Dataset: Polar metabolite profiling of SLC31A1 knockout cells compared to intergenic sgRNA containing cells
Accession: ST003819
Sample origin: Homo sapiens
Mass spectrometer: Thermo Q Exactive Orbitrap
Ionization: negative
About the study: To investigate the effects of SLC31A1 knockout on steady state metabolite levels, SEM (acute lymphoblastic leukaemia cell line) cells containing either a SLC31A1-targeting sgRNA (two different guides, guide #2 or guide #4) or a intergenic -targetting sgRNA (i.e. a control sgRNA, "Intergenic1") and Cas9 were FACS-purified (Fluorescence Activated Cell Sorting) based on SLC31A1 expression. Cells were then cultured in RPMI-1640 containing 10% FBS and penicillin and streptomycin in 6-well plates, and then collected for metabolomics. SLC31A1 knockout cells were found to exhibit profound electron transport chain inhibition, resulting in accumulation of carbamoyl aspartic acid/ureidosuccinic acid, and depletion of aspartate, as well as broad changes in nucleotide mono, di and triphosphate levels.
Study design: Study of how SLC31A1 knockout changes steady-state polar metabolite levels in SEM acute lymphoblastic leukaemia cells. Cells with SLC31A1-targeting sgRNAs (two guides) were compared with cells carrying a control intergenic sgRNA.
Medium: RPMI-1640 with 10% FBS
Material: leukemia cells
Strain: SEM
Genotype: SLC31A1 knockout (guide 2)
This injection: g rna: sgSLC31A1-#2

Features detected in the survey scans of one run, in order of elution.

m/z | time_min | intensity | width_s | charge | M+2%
147.068 | 1.09 | 2.5e5 | 6 | - | -
171.067 | 1.09 | 2.4e5 | 5 | - | -
159.067 | 1.09 | 2.2e5 | 5 | - | -
130.041 | 1.09 | 2.0e5 | 5 | - | -
135.068 | 1.09 | 2.0e5 | 11 | - | -
161.047 | 1.09 | 1.9e5 | 5 | - | -
187.062 | 1.09 | 1.9e5 | 5 | - | -
189.078 | 1.09 | 1.8e5 | 9 | - | -
172.063 | 1.09 | 1.8e5 | 9 | - | -
160.052 | 1.09 | 1.8e5 | 11 | - | -
150.067 | 1.09 | 1.8e5 | 5 | - | -
202.074 | 1.09 | 1.7e5 | 11 | - | -
149.047 | 1.09 | 1.6e5 | 12 | - | -
121.041 | 1.09 | 1.6e5 | 5 | - | -
162.067 | 1.09 | 1.6e5 | 7 | - | -
177.078 | 1.09 | 1.4e5 | 11 | - | -
164.047 | 1.09 | 1.4e5 | 11 | - | -
173.047 | 1.09 | 1.4e5 | 5 | - | -
133.041 | 1.09 | 1.3e5 | 6 | - | -
214.073 | 1.09 | 1.3e5 | 12 | - | -
216.089 | 1.09 | 1.2e5 | 12 | - | -
135.056 | 1.09 | 9.8e4 | 11 | - | -
152.047 | 1.09 | 9.7e4 | 11 | - | -
166.054 | 1.19 | 1.5e6 | 25 | - | -
106.041 | 1.23 | 8.4e5 | 5 | - | -
132.057 | 1.23 | 7.7e5 | 5 | - | -
121.052 | 1.23 | 5.9e5 | 5 | - | -
109.041 | 1.23 | 5.2e5 | 5 | - | -
107.036 | 1.23 | 4.7e5 | 5 | - | -
148.052 | 1.23 | 4.5e5 | 5 | - | -
133.052 | 1.23 | 3.9e5 | 6 | - | -
163.062 | 1.23 | 3.6e5 | 5 | - | -
134.036 | 1.23 | 3.6e5 | 5 | - | -
136.052 | 1.23 | 3.2e5 | 5 | - | -
131.036 | 1.23 | 3.0e5 | 6 | - | -
122.036 | 1.23 | 2.7e5 | 7 | - | -
175.063 | 1.23 | 2.7e5 | 5 | - | -
171.067 | 1.23 | 2.7e5 | 5 | - | -
118.041 | 1.23 | 2.6e5 | 5 | - | -
159.067 | 1.23 | 2.3e5 | 5 | - | -
157.051 | 1.23 | 2.3e5 | 5 | - | -
147.068 | 1.23 | 2.3e5 | 7 | - | -
179.058 | 1.23 | 2.2e5 | 5 | - | -
120.057 | 1.23 | 2.2e5 | 5 | - | -
162.067 | 1.23 | 1.9e5 | 5 | - | -
137.036 | 1.23 | 1.8e5 | 5 | - | -
130.041 | 1.23 | 1.7e5 | 6 | - | -
189.078 | 1.23 | 1.7e5 | 5 | - | -
150.067 | 1.23 | 1.7e5 | 5 | - | -
187.062 | 1.23 | 1.7e5 | 5 | - | -
160.052 | 1.23 | 1.6e5 | 5 | - | -
161.047 | 1.23 | 1.5e5 | 6 | - | -
173.047 | 1.23 | 1.5e5 | 5 | - | -
82.041 | 1.23 | 1.5e5 | 5 | - | -
119.025 | 1.23 | 1.3e5 | 7 | - | -
124.052 | 1.23 | 1.3e5 | 5 | - | -
201.078 | 1.23 | 1.2e5 | 5 | - | -
177.078 | 1.23 | 1.1e5 | 5 | - | -
125.036 | 1.23 | 1.1e5 | 5 | - | -
95.025 | 1.23 | 1.0e5 | 9 | - | -
166.062 | 1.23 | 1.0e5 | 6 | - | -
92.025 | 1.23 | 9.6e4 | 5 | - | -
80.965 | 1.25 | 3.4e5 | 21 | - | -
106.041 | 1.49 | 5.5e5 | 10 | - | -
132.057 | 1.49 | 4.9e5 | 13 | - | -
109.041 | 1.49 | 4.9e5 | 10 | - | -
121.052 | 1.49 | 4.8e5 | 8 | - | -
107.036 | 1.49 | 4.5e5 | 11 | - | -
148.052 | 1.49 | 3.5e5 | 6 | - | -
122.036 | 1.49 | 2.8e5 | 6 | - | -
136.052 | 1.49 | 2.5e5 | 10 | - | -
134.036 | 1.49 | 2.4e5 | 15 | - | -
145.052 | 1.49 | 2.3e5 | 14 | - | -
175.063 | 1.49 | 2.3e5 | 14 | - | -
133.052 | 1.49 | 2.2e5 | 12 | - | -
163.062 | 1.49 | 2.1e5 | 13 | - | -
179.057 | 1.49 | 2.0e5 | 10 | - | -
159.068 | 1.49 | 1.7e5 | 11 | - | -
120.057 | 1.49 | 1.7e5 | 16 | - | -
162.067 | 1.49 | 1.6e5 | 6 | - | -
118.041 | 1.49 | 1.5e5 | 12 | - | -
147.068 | 1.49 | 1.4e5 | 15 | - | -
150.067 | 1.49 | 1.3e5 | 11 | - | -
189.078 | 1.49 | 1.2e5 | 7 | - | -
131.036 | 1.49 | 1.1e5 | 7 | - | -
202.073 | 1.49 | 1.0e5 | 7 | - | -
95.025 | 1.49 | 1.0e5 | 8 | - | -
82.041 | 1.49 | 9.7e4 | 13 | - | -
121.041 | 1.49 | 9.6e4 | 6 | - | -
124.052 | 1.49 | 9.5e4 | 11 | - | -
166.062 | 1.49 | 9.4e4 | 11 | - | -
747.521 | 1.51 | 6.6e5 | 10 | - | -
865.509 | 1.51 | 4.3e5 | 9 | 1 | -
911.570 | 1.51 | 3.5e5 | 9 | 1 | -
909.555 | 1.51 | 2.1e5 | 10 | - | -
913.584 | 1.51 | 1.9e5 | 12 | 1 | -
773.539 | 1.51 | 1.3e5 | 12 | - | -
821.537 | 1.51 | 1.0e5 | 6 | - | -
883.540 | 1.53 | 9.4e5 | 9 | 1 | -
836.551 | 1.53 | 9.0e5 | 10 | 1 | -
834.533 | 1.53 | 8.4e5 | 10 | 1 | -
863.571 | 1.53 | 5.9e5 | 10 | 1 | 20
786.534 | 1.53 | 5.1e5 | 12 | 1 | -
775.555 | 1.53 | 3.9e5 | 13 | - | -
810.533 | 1.53 | 3.5e5 | 13 | 1 | -
812.549 | 1.53 | 3.3e5 | 14 | 1 | -
98.398 | 1.53 | 2.7e5 | 9 | - | -
87.619 | 1.53 | 1.6e5 | 10 | - | -
619.218 | 1.53 | 1.5e5 | 8 | - | -
98.509 | 1.53 | 1.4e5 | 8 | - | -
819.523 | 1.53 | 1.4e5 | 9 | - | -
739.514 | 1.53 | 1.2e5 | 10 | - | -
647.249 | 1.53 | 1.2e5 | 9 | 1 | -
98.396 | 1.53 | 9.5e4 | 12 | - | -
534.301 | 1.55 | 9.5e5 | 8 | 1 | -
861.556 | 1.55 | 3.8e5 | 10 | 1 | -
72.703 | 1.55 | 3.4e5 | 8 | - | -
406.278 | 1.55 | 3.0e5 | 9 | - | -
668.283 | 1.55 | 2.6e5 | 9 | - | -
506.271 | 1.55 | 2.1e5 | 7 | - | -
857.525 | 1.55 | 2.0e5 | 9 | 1 | -
670.299 | 1.55 | 1.8e5 | 7 | - | -
945.362 | 1.55 | 1.2e5 | 7 | 1 | -
688.271 | 1.55 | 1.2e5 | 7 | - | -
859.538 | 1.55 | 1.1e5 | 9 | 1 | -
500.300 | 1.55 | 9.5e4 | 8 | - | -
626.273 | 1.57 | 1.5e6 | 9 | 1 | -
328.286 | 1.57 | 1.5e6 | 8 | 1 | -
434.309 | 1.57 | 1.0e6 | 9 | 1 | -
282.280 | 1.57 | 9.6e5 | 8 | 1 | -
767.549 | 1.57 | 9.2e5 | 15 | 1 | 16
764.529 | 1.57 | 9.2e5 | 17 | - | -
748.533 | 1.57 | 7.8e5 | 14 | 1 | -
722.516 | 1.57 | 6.9e5 | 16 | - | -
456.274 | 1.57 | 6.5e5 | 8 | 1 | -
223.028 | 1.57 | 4.2e5 | 22 | - | -
760.519 | 1.57 | 4.2e5 | 12 | - | -
239.060 | 1.57 | 4.1e5 | 20 | - | -
298.275 | 1.57 | 4.0e5 | 6 | - | -
776.563 | 1.57 | 3.5e5 | 14 | - | -
284.296 | 1.57 | 3.4e5 | 8 | - | -
326.270 | 1.57 | 2.9e5 | 8 | 1 | -
300.255 | 1.57 | 2.8e5 | 8 | - | -
254.249 | 1.57 | 2.3e5 | 8 | - | -
296.260 | 1.57 | 2.3e5 | 6 | 1 | -
342.265 | 1.57 | 2.1e5 | 7 | - | -
590.287 | 1.57 | 1.9e5 | 7 | - | -
162.982 | 1.57 | 1.9e5 | 9 | - | -
395.263 | 1.57 | 1.7e5 | 8 | - | -
344.281 | 1.57 | 1.5e5 | 7 | - | -
778.578 | 1.57 | 1.4e5 | 7 | - | -
516.288 | 1.57 | 1.4e5 | 6 | - | -
507.369 | 1.57 | 1.4e5 | 6 | - | -
112.985 | 1.57 | 1.2e5 | 6 | - | -
910.558 | 1.57 | 1.1e5 | 9 | - | -
352.286 | 1.57 | 1.1e5 | 5 | - | -
807.563 | 1.57 | 9.7e4 | 6 | - | -
537.508 | 1.57 | 9.3e4 | 6 | - | -
750.550 | 1.59 | 1.0e6 | 21 | 1 | -
473.282 | 1.59 | 6.3e5 | 12 | 1 | -
697.295 | 1.59 | 6.3e5 | 7 | 1 | -
844.578 | 1.59 | 4.6e5 | 23 | 1 | -
341.196 | 1.59 | 3.1e5 | 13 | - | -
381.247 | 1.59 | 2.9e5 | 7 | - | -
738.511 | 1.59 | 2.6e5 | 7 | - | -
313.078 | 1.59 | 2.0e5 | 10 | - | -
310.275 | 1.59 | 1.7e5 | 7 | - | -
717.530 | 1.59 | 1.7e5 | 9 | - | -
698.562 | 1.59 | 1.4e5 | 8 | - | -
280.265 | 1.59 | 1.3e5 | 6 | - | -
447.064 | 1.59 | 9.6e4 | 7 | - | -
818.560 | 1.61 | 9.2e5 | 18 | - | -
866.561 | 1.61 | 5.1e5 | 18 | - | -
300.291 | 1.61 | 3.6e5 | 9 | - | -
834.590 | 1.61 | 2.5e5 | 7 | - | -
850.615 | 1.61 | 2.3e5 | 10 | - | -
840.547 | 1.61 | 1.8e5 | 6 | - | -
700.533 | 1.61 | 1.4e5 | 8 | - | -
91.178 | 1.61 | 1.3e5 | 8 | - | -
448.244 | 1.61 | 1.3e5 | 6 | - | -
187.098 | 1.61 | 1.2e5 | 8 | - | -
736.533 | 1.61 | 1.1e5 | 8 | - | -
804.581 | 1.61 | 1.1e5 | 5 | - | -
660.238 | 1.61 | 1.0e5 | 6 | - | -
916.574 | 1.61 | 9.7e4 | 5 | - | -
742.542 | 1.63 | 1.1e6 | 25 | 1 | -
894.591 | 1.63 | 6.2e5 | 14 | 1 | -
328.184 | 1.63 | 3.9e5 | 15 | - | -
367.231 | 1.63 | 2.5e5 | 7 | - | -
868.577 | 1.65 | 1.2e6 | 12 | 1 | -
870.592 | 1.65 | 1.0e6 | 14 | 1 | -
842.562 | 1.65 | 6.9e5 | 16 | - | -
686.425 | 1.65 | 6.4e5 | 7 | - | -
353.216 | 1.65 | 3.7e5 | 7 | - | -
792.543 | 1.66 | 1.4e6 | 23 | 1 | -
819.563 | 1.66 | 5.5e5 | 14 | - | -
672.407 | 1.66 | 4.1e5 | 5 | - | -
774.548 | 1.66 | 3.6e5 | 25 | - | -
337.185 | 1.66 | 2.1e5 | 7 | - | -
198.990 | 1.66 | 1.9e5 | 8 | - | -
340.203 | 1.68 | 1.5e6 | 15 | - | -
763.566 | 1.68 | 1.2e6 | 26 | - | -
744.557 | 1.68 | 1.2e6 | 40 | 1 | -
798.253 | 1.68 | 1.2e6 | 9 | 1 | -
318.980 | 1.68 | 9.1e5 | 8 | - | -
183.012 | 1.68 | 8.7e5 | 15 | - | -
265.148 | 1.68 | 8.3e5 | 11 | - | -
794.557 | 1.68 | 5.9e5 | 28 | - | -
892.576 | 1.68 | 5.3e5 | 12 | 1 | -
269.248 | 1.68 | 5.2e5 | 14 | - | -
716.527 | 1.68 | 3.4e5 | 25 | - | -
79.957 | 1.68 | 2.4e5 | 8 | - | -
154.981 | 1.68 | 1.8e5 | 5 | - | -
447.134 | 1.70 | 1.2e6 | 13 | - | -
323.169 | 1.70 | 9.9e5 | 14 | - | -
456.964 | 1.70 | 7.6e5 | 10 | - | -
154.003 | 1.70 | 6.6e5 | 13 | - | -
94.225 | 1.70 | 5.4e5 | 8 | - | -
298.943 | 1.70 | 5.3e5 | 6 | - | -
214.000 | 1.70 | 4.9e5 | 14 | - | -
379.209 | 1.70 | 4.2e5 | 7 | - | -
305.976 | 1.70 | 3.5e5 | 8 | - | -
124.994 | 1.70 | 3.3e5 | 15 | - | -
806.560 | 1.70 | 3.0e5 | 11 | - | -
763.208 | 1.72 | 1.3e6 | 11 | 1 | -
391.024 | 1.72 | 1.1e6 | 10 | - | -
305.019 | 1.72 | 9.0e5 | 11 | - | -
289.980 | 1.72 | 8.5e5 | 7 | - | -
218.986 | 1.72 | 8.3e5 | 7 | - | -
423.034 | 1.72 | 8.2e5 | 14 | - | -
312.973 | 1.72 | 6.3e5 | 8 | - | -
168.984 | 1.72 | 5.2e5 | 19 | - | -
153.990 | 1.72 | 5.1e5 | 17 | - | -
81.689 | 1.72 | 4.2e5 | 11 | - | -
297.244 | 1.72 | 4.2e5 | 13 | - | -
843.565 | 1.72 | 3.7e5 | 15 | - | -
325.148 | 1.72 | 3.5e5 | 7 | - | -
277.975 | 1.72 | 3.4e5 | 13 | - | -
83.246 | 1.72 | 3.0e5 | 10 | - | -
81.688 | 1.72 | 2.8e5 | 11 | - | -
80.131 | 1.72 | 2.5e5 | 8 | - | -
94.995 | 1.72 | 1.9e5 | 11 | - | -
151.981 | 1.74 | 1.1e6 | 13 | - | -
227.202 | 1.74 | 8.6e5 | 13 | - | -
94.113 | 1.74 | 8.5e5 | 10 | - | -
283.137 | 1.74 | 7.5e5 | 11 | - | -
105.751 | 1.74 | 6.9e5 | 13 | - | -
422.763 | 1.74 | 6.7e5 | 13 | - | -
341.060 | 1.74 | 5.6e5 | 9 | - | -
426.987 | 1.74 | 5.6e5 | 9 | - | -
522.921 | 1.74 | 4.3e5 | 19 | - | -
327.164 | 1.74 | 3.8e5 | 16 | - | -
689.155 | 1.74 | 3.5e5 | 9 | - | -
195.012 | 1.74 | 3.1e5 | 8 | - | -
138.986 | 1.74 | 2.9e5 | 18 | - | -
94.335 | 1.74 | 2.6e5 | 10 | - | -
154.962 | 1.74 | 2.5e5 | 15 | - | -
248.080 | 1.76 | 1.4e6 | 13 | - | -
185.969 | 1.76 | 1.2e6 | 10 | - | -
815.032 | 1.76 | 1.0e6 | 10 | 1 | -
878.978 | 1.76 | 9.6e5 | 10 | 1 | -
290.990 | 1.76 | 8.5e5 | 11 | - | -
179.017 | 1.76 | 8.2e5 | 10 | - | -
764.569 | 1.76 | 8.1e5 | 21 | - | -
210.041 | 1.76 | 8.0e5 | 16 | - | -
382.998 | 1.76 | 7.9e5 | 14 | - | -
94.753 | 1.76 | 7.7e5 | 13 | - | -
108.003 | 1.76 | 6.8e5 | 10 | - | -
257.990 | 1.76 | 6.3e5 | 13 | - | -
485.992 | 1.76 | 5.8e5 | 16 | - | -
316.010 | 1.76 | 5.7e5 | 9 | - | -
182.028 | 1.76 | 5.4e5 | 9 | - | -
150.014 | 1.76 | 4.8e5 | 11 | - | -
279.233 | 1.76 | 4.6e5 | 11 | - | -
94.336 | 1.76 | 3.7e5 | 10 | - | -
733.160 | 1.76 | 3.0e5 | 7 | - | -
205.160 | 1.76 | 2.9e5 | 22 | - | -
107.991 | 1.76 | 2.9e5 | 10 | - | -
275.013 | 1.76 | 2.5e5 | 7 | - | -
123.999 | 1.78 | 1.5e6 | 14 | - | -
337.012 | 1.78 | 9.3e5 | 13 | - | -
334.001 | 1.78 | 8.6e5 | 13 | - | -
363.978 | 1.78 | 8.0e5 | 9 | - | -
295.137 | 1.78 | 7.9e5 | 13 | 1 | -
423.224 | 1.78 | 6.9e5 | 11 | - | -
122.991 | 1.78 | 6.9e5 | 14 | - | -
318.998 | 1.78 | 6.6e5 | 9 | - | -
152.985 | 1.78 | 6.2e5 | 15 | - | -
110.991 | 1.78 | 5.8e5 | 10 | - | -
860.615 | 1.78 | 5.3e5 | 16 | - | -
225.010 | 1.78 | 4.6e5 | 14 | - | -
303.016 | 1.78 | 4.2e5 | 9 | - | -
241.072 | 1.78 | 4.2e5 | 8 | - | -
289.023 | 1.78 | 4.0e5 | 15 | - | -
288.016 | 1.78 | 3.9e5 | 14 | - | -
448.137 | 1.78 | 3.7e5 | 15 | - | -
263.979 | 1.78 | 3.2e5 | 8 | - | -
239.129 | 1.78 | 2.8e5 | 7 | - | -
310.156 | 1.78 | 2.8e5 | 14 | - | -
423.020 | 1.80 | 1.5e6 | 10 | - | -
212.002 | 1.80 | 1.1e6 | 13 | - | -
299.202 | 1.80 | 9.8e5 | 13 | - | -
226.030 | 1.80 | 8.7e5 | 14 | - | -
832.988 | 1.80 | 8.0e5 | 11 | 1 | -
135.986 | 1.80 | 6.5e5 | 11 | - | -
230.994 | 1.80 | 6.1e5 | 9 | - | -
168.989 | 1.80 | 6.0e5 | 6 | - | -
243.010 | 1.80 | 2.1e5 | 7 | - | -
393.022 | 1.82 | 1.4e6 | 11 | - | -
506.977 | 1.82 | 4.0e5 | 7 | - | -
153.947 | 1.82 | 2.7e5 | 7 | - | -
195.139 | 1.82 | 2.5e5 | 10 | - | -
271.228 | 1.82 | 2.4e5 | 8 | - | -
309.171 | 1.84 | 9.9e5 | 10 | - | -
269.139 | 1.84 | 9.1e5 | 10 | - | -
199.170 | 1.84 | 6.2e5 | 13 | - | -
301.217 | 1.84 | 5.5e5 | 9 | - | -
339.254 | 1.84 | 5.4e5 | 18 | - | -
185.155 | 1.84 | 3.8e5 | 10 | - | -
241.217 | 1.84 | 2.6e5 | 7 | - | -
313.181 | 1.86 | 3.9e5 | 7 | - | -
873.677 | 1.86 | 2.0e5 | 8 | - | -
251.483 | 1.87 | 3.1e5 | 10 | - | -
583.931 | 1.87 | 2.7e5 | 8 | - | -
836.550 | 1.87 | 2.1e5 | 11 | - | -
225.929 | 1.87 | 1.6e5 | 8 | - | -
807.563 | 1.87 | 1.2e5 | 15 | - | -
350.985 | 1.89 | 8.3e5 | 8 | - | -
551.955 | 1.89 | 7.6e5 | 13 | 1 | -
258.007 | 1.89 | 7.4e5 | 8 | - | -
332.975 | 1.89 | 4.3e5 | 13 | - | -
499.100 | 1.89 | 3.5e5 | 9 | - | -
765.532 | 1.89 | 2.2e5 | 13 | - | -
273.478 | 1.89 | 1.9e5 | 8 | - | -
209.155 | 1.89 | 1.8e5 | 8 | - | -
776.564 | 1.89 | 1.8e5 | 22 | - | -
319.228 | 1.89 | 1.8e5 | 7 | - | -
257.239 | 1.89 | 1.6e5 | 7 | - | -
181.054 | 1.89 | 1.4e5 | 8 | - | -
639.901 | 1.91 | 1.2e6 | 15 | - | -
349.978 | 1.91 | 8.7e5 | 10 | - | -
503.972 | 1.91 | 6.5e5 | 13 | - | -
505.969 | 1.91 | 3.3e5 | 9 | - | -
166.040 | 1.91 | 2.1e5 | 6 | - | -
128.035 | 1.91 | 1.5e5 | 14 | - | -
101.061 | 1.91 | 1.5e5 | 37 | - | -
214.489 | 1.91 | 1.4e5 | 7 | - | -
477.079 | 1.91 | 1.3e5 | 12 | - | -
282.252 | 1.91 | 1.1e5 | 7 | - | -
241.144 | 1.91 | 1.0e5 | 13 | - | -
515.991 | 1.93 | 3.2e5 | 13 | - | -
149.010 | 1.93 | 3.2e5 | 7 | - | -
239.140 | 1.93 | 2.5e5 | 25 | - | -
253.144 | 1.93 | 2.0e5 | 8 | - | -
288.994 | 1.93 | 1.4e5 | 6 | - | -
556.327 | 1.93 | 1.3e5 | 14 | - | -
270.207 | 1.93 | 1.2e5 | 5 | - | -
167.058 | 1.93 | 1.2e5 | 25 | - | -
528.272 | 1.93 | 1.1e5 | 8 | - | -
213.150 | 1.93 | 1.0e5 | 6 | - | -
332.984 | 1.95 | 3.8e5 | 11 | - | -
317.212 | 1.95 | 2.4e5 | 17 | - | -
778.970 | 1.95 | 2.4e5 | 9 | - | -
262.064 | 1.95 | 2.3e5 | 8 | - | -
832.575 | 1.95 | 1.5e5 | 12 | - | -
581.933 | 1.95 | 1.2e5 | 9 | - | -
795.563 | 1.95 | 1.2e5 | 25 | - | -
386.934 | 1.95 | 1.1e5 | 7 | - | -
806.596 | 1.95 | 1.1e5 | 17 | - | -
334.981 | 1.95 | 1.0e5 | 10 | - | -
373.129 | 1.97 | 1.2e6 | 12 | 1 | -
354.962 | 1.97 | 9.1e5 | 10 | 1 | 49
315.197 | 1.97 | 8.5e5 | 16 | 1 | -
498.289 | 1.97 | 3.1e5 | 13 | - | -
376.973 | 1.97 | 3.0e5 | 11 | - | -
197.049 | 1.97 | 2.0e5 | 7 | - | -
162.982 | 1.97 | 1.7e5 | 7 | - | -
253.181 | 1.97 | 1.6e5 | 9 | - | -
301.011 | 1.97 | 1.5e5 | 10 | - | -
778.575 | 1.97 | 1.2e5 | 15 | - | -
355.119 | 1.97 | 1.2e5 | 12 | - | -
238.109 | 1.97 | 1.1e5 | 18 | - | -
746.516 | 1.97 | 9.4e4 | 8 | - | -
289.102 | 1.99 | 1.5e6 | 9 | 1 | -
167.038 | 1.99 | 2.5e5 | 10 | - | -
780.968 | 1.99 | 1.4e5 | 9 | - | -
238.128 | 1.99 | 1.3e5 | 15 | - | -
582.342 | 1.99 | 1.2e5 | 10 | - | -
730.542 | 1.99 | 1.0e5 | 9 | - | -
757.101 | 2.01 | 3.6e5 | 8 | 1 | -
329.233 | 2.01 | 2.6e5 | 10 | - | -
134.036 | 2.01 | 2.6e5 | 16 | - | -
303.948 | 2.01 | 2.5e5 | 8 | - | -
395.020 | 2.01 | 2.0e5 | 13 | - | -
201.113 | 2.01 | 1.5e5 | 22 | - | -
126.011 | 2.01 | 1.3e5 | 8 | - | -
347.187 | 2.01 | 1.2e5 | 13 | - | -
199.982 | 2.01 | 1.1e5 | 25 | - | -
591.944 | 2.03 | 1.3e6 | 12 | 1 | 11
279.044 | 2.03 | 7.9e5 | 9 | 1 | -
